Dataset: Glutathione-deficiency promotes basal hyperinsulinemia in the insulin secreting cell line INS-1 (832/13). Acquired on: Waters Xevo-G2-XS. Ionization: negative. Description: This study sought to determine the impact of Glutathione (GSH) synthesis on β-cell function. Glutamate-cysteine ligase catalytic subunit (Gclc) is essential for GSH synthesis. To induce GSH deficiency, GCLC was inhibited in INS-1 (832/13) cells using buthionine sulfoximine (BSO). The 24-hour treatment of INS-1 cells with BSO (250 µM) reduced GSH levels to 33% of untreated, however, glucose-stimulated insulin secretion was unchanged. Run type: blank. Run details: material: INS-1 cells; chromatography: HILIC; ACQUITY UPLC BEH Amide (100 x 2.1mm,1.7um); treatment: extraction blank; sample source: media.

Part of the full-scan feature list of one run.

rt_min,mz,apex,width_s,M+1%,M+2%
5.42,232.922,8.5e3,6,-,-
5.44,279.091,5.4e3,14,-,-
5.44,204.970,3.3e3,9,-,-
5.45,239.087,7.2e3,9,-,-
5.45,187.107,9.9e3,4,-,-
5.46,179.055,3.8e3,2,-,-
5.47,268.095,5.2e3,3,-,-
5.47,168.076,4.9e3,4,-,-
5.48,186.087,2.5e4,4,-,-
5.48,594.135,5.1e3,3,28,22
5.48,446.062,5.1e3,5,-,-
5.49,364.059,7.9e3,5,-,-
5.49,327.127,6.4e3,3,21,-
5.49,268.092,4.8e3,15,-,-
5.49,378.130,2.2e4,3,15,7
5.49,400.126,1.6e4,2,-,-
5.49,341.093,1.2e4,3,-,-
5.49,454.183,9.4e3,4,25,10
5.49,423.096,8.5e3,3,-,-
5.49,482.132,6.8e3,2,-,-
5.49,505.095,6.7e3,4,19,-
5.49,481.183,6.5e3,4,-,-
5.49,564.134,5.6e3,3,21,-
5.49,298.101,5.3e3,4,-,-
5.49,176.006,3.7e3,5,-,-
5.49,541.155,3.4e3,3,-,-
5.49,646.138,3.3e3,3,32,-
5.50,74.023,1.3e4,3,-,-
5.50,140.031,6.5e3,4,-,-
5.50,419.166,4.2e3,2,25,-
5.50,304.038,3.6e3,5,-,-
5.50,203.027,2.7e4,7,6,-
5.50,222.034,5.1e3,3,-,-
5.50,176.010,3.3e3,6,-,-
5.50,363.074,3.2e3,3,-,-
5.50,197.092,3.2e3,3,-,-
5.52,145.060,4.4e3,3,-,-
5.52,248.973,8.4e3,11,-,-
5.53,187.097,1.7e4,3,-,-
5.53,248.970,8.6e3,5,-,-
5.56,247.119,6.7e3,9,-,-
5.58,217.109,3.2e4,5,12,-
5.58,252.098,2.2e4,5,-,-
5.58,292.101,6.6e3,2,-,-
5.58,249.080,5.0e3,13,17,-
5.58,218.109,4.4e3,5,-,-
5.58,313.080,3.2e4,4,15,9
5.58,172.535,1.5e4,3,-,-
5.59,400.110,8.0e3,9,-,-
5.59,156.011,3.8e3,21,-,-
5.60,360.137,2.8e4,3,14,4
5.60,359.140,6.2e3,4,-,-
5.61,201.024,6.8e3,19,-,-
5.63,260.089,3.5e3,3,26,-
5.64,162.029,1.8e4,20,10,-
5.64,156.026,8.0e3,3,-,-
5.64,215.065,4.5e3,3,-,-
5.65,232.925,1.2e4,15,-,-
5.65,146.964,3.7e3,19,-,-
5.65,165.040,1.7e4,4,7,-
5.66,357.138,1.2e4,3,16,-
5.67,301.075,4.1e4,2,9,2
5.67,198.086,2.9e4,3,10,-
5.67,455.185,2.0e4,1,21,-
5.67,476.177,9.1e3,2,19,11
5.67,298.101,6.3e3,3,-,-
5.67,216.365,4.2e3,1,-,-
5.68,346.162,6.0e3,4,20,-
5.68,346.159,5.3e3,2,22,-
5.70,177.077,1.2e4,4,-,-
5.71,151.098,3.7e3,4,-,-
5.71,212.223,1.2e4,111,-,-
5.74,255.232,6.4e3,14,-,-
5.75,286.061,8.0e3,2,-,-
5.76,377.085,4.4e4,3,-,-
5.76,460.165,2.4e4,3,18,6
5.76,401.128,1.1e4,3,17,-
5.76,387.114,3.8e3,3,37,-
5.76,579.207,1.9e4,3,24,9
5.76,379.081,1.4e4,3,-,-
5.76,496.172,3.8e3,2,-,-
5.77,215.114,7.7e3,3,-,-
5.77,269.219,4.5e3,2,-,-
5.77,506.154,2.8e4,3,21,11
5.77,535.179,1.9e4,2,23,9
5.77,270.221,7.4e3,3,-,-
5.77,172.071,6.6e3,4,-,-
5.78,290.087,3.7e3,7,-,-
5.78,209.060,4.1e4,2,-,-
5.78,338.062,1.7e4,3,-,-
5.78,278.042,1.3e4,3,-,-
5.78,335.086,7.7e3,2,-,-
5.78,469.146,7.3e3,3,33,-
5.78,208.049,5.1e3,3,-,-
5.78,513.167,4.9e3,3,-,-
5.78,398.120,4.6e3,15,30,-
5.78,380.092,4.2e3,3,-,-
5.78,210.059,4.1e3,4,-,-
5.78,305.078,4.0e3,3,-,-
5.78,275.066,3.7e3,2,-,-
5.78,394.127,3.5e3,2,-,-
5.78,424.117,3.2e3,3,-,-
5.79,164.038,2.2e4,3,-,-
5.79,196.993,9.9e3,13,-,-
5.79,529.160,6.6e3,1,-,-
5.79,191.050,4.2e3,3,-,-
5.79,440.109,3.9e3,2,-,-
5.79,275.069,3.6e3,2,-,-
5.79,453.147,3.6e3,3,-,-
5.79,154.946,1.7e4,14,-,-
5.79,165.019,9.5e3,2,-,-
5.79,94.979,9.4e3,27,-,-
5.79,425.121,4.1e3,11,30,-
5.79,173.081,4.0e3,3,-,-
5.80,172.957,3.2e4,15,-,-
5.80,121.028,4.5e3,2,-,-
5.80,76.968,3.9e3,15,-,-
5.80,173.957,3.2e3,15,-,-
5.80,355.119,1.6e4,2,-,-
5.80,235.077,4.6e3,6,-,-
5.81,487.176,1.9e4,2,22,5
5.81,421.136,1.5e4,2,17,-
5.81,361.114,1.2e4,2,15,-
5.81,446.175,4.7e3,14,30,-
5.81,340.123,4.2e3,2,-,-
5.82,167.042,1.9e4,8,-,-
5.83,203.020,6.0e3,12,12,29
5.83,563.167,4.4e3,1,-,-
5.83,395.114,1.1e4,6,-,-
5.83,438.272,3.4e3,5,-,-
5.83,731.218,3.4e3,6,35,-
5.83,899.271,3.2e3,6,-,-
5.84,314.288,3.5e4,4,-,-
5.84,101.071,1.1e4,3,6,-
5.84,359.124,1.1e4,3,24,-
5.84,270.221,7.6e3,3,-,-
5.84,329.088,7.6e3,5,-,-
5.84,508.195,5.6e3,9,32,-
5.84,381.103,3.5e3,5,-,-
5.84,287.125,3.4e3,7,-,-
5.84,145.859,3.4e4,3,-,-
5.84,649.214,1.8e4,4,22,7
5.84,817.266,1.7e4,4,28,9
5.84,221.092,1.3e4,2,-,-
5.84,118.041,9.9e3,7,-,-
5.84,985.318,9.1e3,3,36,12
5.84,145.397,7.9e3,2,-,-
5.84,333.085,7.6e3,2,-,-
5.84,1153.371,6.1e3,3,45,-
5.84,433.132,5.6e3,3,31,9
5.84,125.035,5.6e3,3,-,-
5.84,459.166,4.7e3,3,-,-
5.84,325.184,4.1e3,21,-,-
5.84,237.248,3.7e3,3,-,-
5.84,295.102,3.4e3,13,-,-
5.84,297.142,3.3e3,6,-,-
5.84,292.140,3.3e3,8,-,-
5.85,288.091,7.8e3,2,-,-
5.85,239.087,7.7e3,17,-,-
5.85,84.044,5.3e3,3,-,-
5.86,167.996,4.4e3,4,-,-
5.87,296.086,6.9e3,7,-,-
5.88,217.061,7.0e3,2,-,-
5.88,460.192,3.7e3,8,-,-
5.89,269.162,5.3e3,2,-,-
5.89,104.034,3.6e4,4,3,-
5.89,186.037,4.6e3,6,-,-
5.89,423.254,4.1e3,4,14,-
5.90,231.057,5.7e3,3,-,-
5.91,248.973,8.8e3,7,-,-
5.92,303.109,1.7e4,4,12,-
5.92,299.096,8.7e3,5,16,8
5.92,302.106,3.3e3,4,-,-
5.92,160.081,4.6e3,6,-,-
5.92,136.050,3.9e3,8,-,-
5.92,110.071,3.7e3,8,-,-
5.93,137.034,6.6e3,8,11,-
5.94,93.044,5.6e3,8,-,-
5.94,273.086,4.2e3,2,23,-
5.95,238.091,6.8e3,3,-,-
5.95,248.973,9.3e3,2,-,-
5.95,328.134,3.8e3,5,-,-
5.96,331.111,3.9e4,6,14,-
5.96,286.099,7.6e3,3,-,-
5.96,365.052,3.2e3,4,-,-
5.98,358.122,2.7e4,5,-,-
5.99,118.049,1.4e4,6,-,-
5.99,166.060,9.8e3,3,-,-
5.99,107.047,7.4e3,3,-,-
5.99,188.043,5.5e3,4,-,-
5.99,355.113,5.1e3,3,-,-
5.99,379.123,5.1e3,4,-,-
5.99,281.106,1.6e4,2,-,-
6.00,190.071,1.7e4,6,11,-
6.00,248.066,9.7e3,3,-,-
6.00,414.142,9.5e3,6,23,-
6.00,248.970,8.6e3,4,-,-
6.00,239.040,2.4e4,6,8,-
6.00,367.121,1.3e4,5,-,-
6.00,286.103,5.1e3,2,-,-
